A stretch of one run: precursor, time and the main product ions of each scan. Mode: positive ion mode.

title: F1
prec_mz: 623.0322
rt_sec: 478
peaks:
  - mass_to_charge: 623.032
    ab: 999
  - mass_to_charge: 540.006
    ab: 963
  - mass_to_charge: 477.990
    ab: 385
  - mass_to_charge: 558.017
    ab: 316
  - mass_to_charge: 393.971
    ab: 227
  - mass_to_charge: 475.994
    ab: 201
  - mass_to_charge: 455.988
    ab: 185
  - mass_to_charge: 413.978
    ab: 163
  - mass_to_charge: 331.953
    ab: 126
  - mass_to_charge: 415.974
    ab: 123
  - mass_to_charge: 541.010
    ab: 116
  - mass_to_charge: 351.960
    ab: 95
  - mass_to_charge: 289.943
    ab: 68
  - mass_to_charge: 457.981
    ab: 56
  - mass_to_charge: 478.988
    ab: 47
  - mass_to_charge: 287.949
    ab: 46
  - mass_to_charge: 559.020
    ab: 46
  - mass_to_charge: 353.958
    ab: 45
  - mass_to_charge: 373.968
    ab: 43
  - mass_to_charge: 125.991
    ab: 42
  - mass_to_charge: 395.965
    ab: 42
  - mass_to_charge: 269.939
    ab: 39

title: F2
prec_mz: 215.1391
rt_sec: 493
peaks:
  - mass_to_charge: 125.072
    ab: 999
  - mass_to_charge: 173.105
    ab: 792
  - mass_to_charge: 110.069
    ab: 540
  - mass_to_charge: 175.102
    ab: 498
  - mass_to_charge: 158.083
    ab: 478
  - mass_to_charge: 114.072
    ab: 336
  - mass_to_charge: 175.120
    ab: 334
  - mass_to_charge: 134.072
    ab: 307
  - mass_to_charge: 99.065
    ab: 306
  - mass_to_charge: 174.095
    ab: 286
  - mass_to_charge: 116.075
    ab: 281
  - mass_to_charge: 198.100
    ab: 265
  - mass_to_charge: 149.108
    ab: 261
  - mass_to_charge: 133.086
    ab: 244
  - mass_to_charge: 107.052
    ab: 219
  - mass_to_charge: 171.154
    ab: 219
  - mass_to_charge: 172.097
    ab: 213
  - mass_to_charge: 138.022
    ab: 211
  - mass_to_charge: 119.071
    ab: 207
  - mass_to_charge: 167.100
    ab: 206
  - mass_to_charge: 114.053
    ab: 204
  - mass_to_charge: 152.094
    ab: 202

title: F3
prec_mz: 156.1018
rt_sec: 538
peaks:
  - mass_to_charge: 143.074
    ab: 999
  - mass_to_charge: 130.067
    ab: 229
  - mass_to_charge: 142.066
    ab: 158
  - mass_to_charge: 115.053
    ab: 105
  - mass_to_charge: 117.060
    ab: 88
  - mass_to_charge: 116.060
    ab: 57
  - mass_to_charge: 126.053
    ab: 50
  - mass_to_charge: 145.064
    ab: 48
  - mass_to_charge: 128.049
    ab: 39
  - mass_to_charge: 116.970
    ab: 37

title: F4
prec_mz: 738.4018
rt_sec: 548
peaks:
  - mass_to_charge: 355.198
    ab: 999
  - mass_to_charge: 454.264
    ab: 558
  - mass_to_charge: 373.209
    ab: 548
  - mass_to_charge: 215.139
    ab: 451
  - mass_to_charge: 272.161
    ab: 447
  - mass_to_charge: 267.132
    ab: 380
  - mass_to_charge: 201.123
    ab: 351
  - mass_to_charge: 738.403
    ab: 317
  - mass_to_charge: 159.076
    ab: 245
  - mass_to_charge: 356.201
    ab: 244
  - mass_to_charge: 426.277
    ab: 243
  - mass_to_charge: 444.281
    ab: 222
  - mass_to_charge: 573.325
    ab: 186
  - mass_to_charge: 472.273
    ab: 184
  - mass_to_charge: 477.193
    ab: 183
  - mass_to_charge: 326.205
    ab: 168
  - mass_to_charge: 173.130
    ab: 165
  - mass_to_charge: 254.147
    ab: 159
  - mass_to_charge: 455.267
    ab: 154
  - mass_to_charge: 229.151
    ab: 153
  - mass_to_charge: 341.180
    ab: 148
  - mass_to_charge: 302.172
    ab: 137

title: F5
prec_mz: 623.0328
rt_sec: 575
peaks:
  - mass_to_charge: 623.031
    ab: 999
  - mass_to_charge: 540.006
    ab: 807
  - mass_to_charge: 477.991
    ab: 334
  - mass_to_charge: 558.019
    ab: 293
  - mass_to_charge: 393.969
    ab: 194
  - mass_to_charge: 455.987
    ab: 183
  - mass_to_charge: 475.995
    ab: 162
  - mass_to_charge: 279.132
    ab: 125
  - mass_to_charge: 413.976
    ab: 124
  - mass_to_charge: 415.970
    ab: 115
  - mass_to_charge: 331.952
    ab: 103
  - mass_to_charge: 541.010
    ab: 95
  - mass_to_charge: 351.961
    ab: 90
  - mass_to_charge: 457.985
    ab: 56
  - mass_to_charge: 373.962
    ab: 55
  - mass_to_charge: 279.092
    ab: 49
  - mass_to_charge: 289.945
    ab: 47
  - mass_to_charge: 364.184
    ab: 46
  - mass_to_charge: 278.190
    ab: 42
  - mass_to_charge: 287.948
    ab: 41
  - mass_to_charge: 329.958
    ab: 40
  - mass_to_charge: 349.967
    ab: 36

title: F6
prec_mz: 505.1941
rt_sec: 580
peaks:
  - mass_to_charge: 231.097
    ab: 999
  - mass_to_charge: 247.108
    ab: 170
  - mass_to_charge: 136.076
    ab: 154
  - mass_to_charge: 232.102
    ab: 141
  - mass_to_charge: 120.082
    ab: 78
  - mass_to_charge: 279.134
    ab: 65
  - mass_to_charge: 229.155
    ab: 48
  - mass_to_charge: 197.127
    ab: 46
  - mass_to_charge: 259.105
    ab: 44
  - mass_to_charge: 189.085
    ab: 39
  - mass_to_charge: 245.129
    ab: 37
  - mass_to_charge: 213.089
    ab: 36
  - mass_to_charge: 190.111
    ab: 33
  - mass_to_charge: 444.357
    ab: 33
  - mass_to_charge: 231.148
    ab: 33
  - mass_to_charge: 265.115
    ab: 32
  - mass_to_charge: 150.057
    ab: 29
  - mass_to_charge: 248.113
    ab: 28
  - mass_to_charge: 246.132
    ab: 28
  - mass_to_charge: 280.139
    ab: 28
  - mass_to_charge: 216.138
    ab: 26
  - mass_to_charge: 137.080
    ab: 26

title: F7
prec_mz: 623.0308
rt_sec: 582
peaks:
  - mass_to_charge: 623.031
    ab: 999
  - mass_to_charge: 540.005
    ab: 786
  - mass_to_charge: 477.990
    ab: 323
  - mass_to_charge: 558.016
    ab: 252
  - mass_to_charge: 393.970
    ab: 187
  - mass_to_charge: 475.994
    ab: 187
  - mass_to_charge: 455.987
    ab: 141
  - mass_to_charge: 331.953
    ab: 123
  - mass_to_charge: 541.008
    ab: 121
  - mass_to_charge: 413.976
    ab: 118
  - mass_to_charge: 415.972
    ab: 99
  - mass_to_charge: 351.961
    ab: 75
  - mass_to_charge: 351.152
    ab: 68
  - mass_to_charge: 289.940
    ab: 62
  - mass_to_charge: 457.983
    ab: 59
  - mass_to_charge: 290.926
    ab: 55
  - mass_to_charge: 373.965
    ab: 52
  - mass_to_charge: 293.146
    ab: 44
  - mass_to_charge: 478.983
    ab: 44
  - mass_to_charge: 287.949
    ab: 38
  - mass_to_charge: 269.938
    ab: 35
  - mass_to_charge: 326.207
    ab: 35

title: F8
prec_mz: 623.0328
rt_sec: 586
peaks:
  - mass_to_charge: 623.032
    ab: 999
  - mass_to_charge: 540.005
    ab: 826
  - mass_to_charge: 477.988
    ab: 331
  - mass_to_charge: 558.017
    ab: 265
  - mass_to_charge: 393.971
    ab: 208
  - mass_to_charge: 475.991
    ab: 201
  - mass_to_charge: 455.986
    ab: 176
  - mass_to_charge: 413.977
    ab: 136
  - mass_to_charge: 541.006
    ab: 132
  - mass_to_charge: 415.977
    ab: 118
  - mass_to_charge: 331.954
    ab: 92
  - mass_to_charge: 289.946
    ab: 61
  - mass_to_charge: 351.965
    ab: 60
  - mass_to_charge: 491.212
    ab: 57
  - mass_to_charge: 457.980
    ab: 51
  - mass_to_charge: 290.927
    ab: 48
  - mass_to_charge: 269.936
    ab: 44
  - mass_to_charge: 478.986
    ab: 42
  - mass_to_charge: 559.017
    ab: 41
  - mass_to_charge: 602.021
    ab: 38

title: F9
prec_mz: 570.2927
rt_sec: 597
peaks:
  - mass_to_charge: 263.139
    ab: 999
  - mass_to_charge: 360.192
    ab: 793
  - mass_to_charge: 361.195
    ab: 198
  - mass_to_charge: 264.143
    ab: 144
  - mass_to_charge: 136.061
    ab: 123
  - mass_to_charge: 183.113
    ab: 70
  - mass_to_charge: 195.112
    ab: 57
  - mass_to_charge: 308.163
    ab: 53
  - mass_to_charge: 225.122
    ab: 53
  - mass_to_charge: 166.086
    ab: 37
  - mass_to_charge: 126.055
    ab: 28
  - mass_to_charge: 167.118
    ab: 27
  - mass_to_charge: 211.107
    ab: 26
  - mass_to_charge: 314.185
    ab: 22
  - mass_to_charge: 217.133
    ab: 22

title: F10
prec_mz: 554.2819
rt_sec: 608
peaks:
  - mass_to_charge: 231.097
    ab: 999
  - mass_to_charge: 313.112
    ab: 118
  - mass_to_charge: 197.128
    ab: 117
  - mass_to_charge: 232.097
    ab: 107
  - mass_to_charge: 233.099
    ab: 46
  - mass_to_charge: 120.083
    ab: 41
  - mass_to_charge: 183.154
    ab: 39
  - mass_to_charge: 324.192
    ab: 37
  - mass_to_charge: 111.081
    ab: 35
  - mass_to_charge: 245.133
    ab: 35
  - mass_to_charge: 260.121
    ab: 35
  - mass_to_charge: 211.142
    ab: 33
  - mass_to_charge: 511.399
    ab: 32
  - mass_to_charge: 182.080
    ab: 30
  - mass_to_charge: 229.156
    ab: 30
  - mass_to_charge: 190.088
    ab: 29
  - mass_to_charge: 209.077
    ab: 29
  - mass_to_charge: 298.150
    ab: 27
  - mass_to_charge: 244.130
    ab: 27
  - mass_to_charge: 169.135
    ab: 27
  - mass_to_charge: 552.282
    ab: 27
  - mass_to_charge: 263.111
    ab: 25

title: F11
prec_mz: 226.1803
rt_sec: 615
peaks:
  - mass_to_charge: 178.016
    ab: 999
  - mass_to_charge: 132.010
    ab: 429
  - mass_to_charge: 152.058
    ab: 248
  - mass_to_charge: 120.996
    ab: 122
  - mass_to_charge: 211.012
    ab: 98
  - mass_to_charge: 179.020
    ab: 90
  - mass_to_charge: 120.009
    ab: 89
  - mass_to_charge: 102.985
    ab: 72
  - mass_to_charge: 121.098
    ab: 69
  - mass_to_charge: 195.999
    ab: 68
  - mass_to_charge: 147.116
    ab: 65
  - mass_to_charge: 135.035
    ab: 58
  - mass_to_charge: 192.001
    ab: 56
  - mass_to_charge: 108.081
    ab: 56
  - mass_to_charge: 192.998
    ab: 55
  - mass_to_charge: 180.013
    ab: 53
  - mass_to_charge: 160.005
    ab: 52
  - mass_to_charge: 171.036
    ab: 51
  - mass_to_charge: 210.018
    ab: 45
  - mass_to_charge: 110.055
    ab: 42
  - mass_to_charge: 152.991
    ab: 40
  - mass_to_charge: 105.068
    ab: 39

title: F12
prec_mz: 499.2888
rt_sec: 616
peaks:
  - mass_to_charge: 499.289
    ab: 999
  - mass_to_charge: 111.081
    ab: 106
  - mass_to_charge: 120.050
    ab: 105
  - mass_to_charge: 339.189
    ab: 94
  - mass_to_charge: 461.183
    ab: 94
  - mass_to_charge: 152.106
    ab: 93
  - mass_to_charge: 192.028
    ab: 92
  - mass_to_charge: 282.088
    ab: 88
  - mass_to_charge: 424.079
    ab: 87
  - mass_to_charge: 261.143
    ab: 86
  - mass_to_charge: 231.160
    ab: 84
  - mass_to_charge: 271.104
    ab: 83
  - mass_to_charge: 195.019
    ab: 76
  - mass_to_charge: 456.336
    ab: 74
  - mass_to_charge: 314.159
    ab: 72
  - mass_to_charge: 355.084
    ab: 70
  - mass_to_charge: 189.135
    ab: 69
  - mass_to_charge: 148.042
    ab: 67
  - mass_to_charge: 150.099
    ab: 66
  - mass_to_charge: 169.059
    ab: 65
  - mass_to_charge: 185.044
    ab: 65
  - mass_to_charge: 317.082
    ab: 65

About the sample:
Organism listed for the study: Colostethus panamansis
Instrument: maXis
Medium: R2A broth
Extract: ethyl acetate
Setting: dorsal skin
Study: 3D molecular cartography of the Panamanian rocket frog Colostethus panamansis (Dendrobatidae)
Tags: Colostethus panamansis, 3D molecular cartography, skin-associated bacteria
